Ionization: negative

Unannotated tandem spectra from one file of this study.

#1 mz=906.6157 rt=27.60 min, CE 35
860.6091	999
861.6124	301

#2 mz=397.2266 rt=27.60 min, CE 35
122.9756	13
324.1603	29
335.3311	5
338.1758	8
379.3217	7
380.2241	27
397.2263	999

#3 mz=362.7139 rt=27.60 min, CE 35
195.0659	62
196.0736	131
221.1539	86
227.2011	230
235.8971	35
237.1494	27
247.1336	133
248.1051	51
249.1084	122
255.2326	186
263.1273	58
265.1443	999
283.2278	69
317.1757	88
318.1789	995
318.2883	57
318.9794	412
319.1807	70
319.2298	97
319.2640	87
319.3000	202
345.2435	62
345.2791	151
362.7134	138

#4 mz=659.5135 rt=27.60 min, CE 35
279.2325	90
335.1515	92
336.1563	15
337.1685	20
377.1585	16
377.2453	20
403.2710	14
421.2833	205
564.9571	15
569.3862	46
570.3883	20
579.3870	45
588.4396	39
598.4601	76
613.3720	491
614.3771	197
615.3875	707
616.3902	214
616.4658	16
628.6057	18
630.6177	21
641.3844	26
642.3952	19
659.5124	999

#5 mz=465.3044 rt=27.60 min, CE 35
168.0427	23
185.1180	26
196.0380	156
224.0691	27
241.1808	22
267.2691	28
279.2328	23
297.2434	76
333.0731	33
377.2460	153
395.2565	28
402.3817	52
403.2616	132
403.3583	186
403.3939	207
404.2648	60
404.3613	33
404.3976	33
405.2767	61
420.3562	33
420.3919	49
421.3684	543
421.4039	157
422.3719	113
422.4075	26
446.3720	82
447.3107	22
447.3478	490
447.3842	999
448.3511	104
448.3876	198

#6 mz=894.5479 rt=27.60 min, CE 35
790.5378	39
826.5593	35
833.6255	82
834.5349	36
834.6374	999
835.6424	229

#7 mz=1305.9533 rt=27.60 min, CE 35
743.9485	31
843.9396	48
943.9340	24
993.9547	30
1093.9468	54
1265.9386	129
1266.9427	29
1285.9453	999
1286.9482	167

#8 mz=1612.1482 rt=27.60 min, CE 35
742.5376	639
743.5413	234
744.5505	113
766.5373	203
767.5431	46
770.5693	206
771.5701	57
792.5533	163
793.5543	105
793.6241	41
794.5675	909
795.5729	253
802.5591	725
803.5627	272
804.5712	118
826.5586	209
827.5602	62
830.5894	220
831.5886	71
852.5740	144
853.5739	111
854.5886	866
855.5920	292
1551.1168	47
1552.1283	999
1553.1331	717
1554.1145	34
1560.1185	192
1561.1245	183
1562.1282	48
1584.1177	41
1585.1237	38
1588.1462	130
1589.1534	141
1590.1631	176
1591.1698	110

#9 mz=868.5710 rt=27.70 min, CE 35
807.5355	35
808.5480	999
809.5524	260

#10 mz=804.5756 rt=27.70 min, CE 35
255.2335	28
744.5537	31
745.5575	121
746.5604	999
747.5639	593
748.5701	42

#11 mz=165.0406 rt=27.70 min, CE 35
121.0292	25
149.0092	999
150.0082	50

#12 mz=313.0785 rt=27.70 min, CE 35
91.0221	123
183.0120	53
184.0154	41
185.0080	28
268.8465	39
268.9828	386
295.2288	32
295.2465	44
297.0469	999
298.0472	161
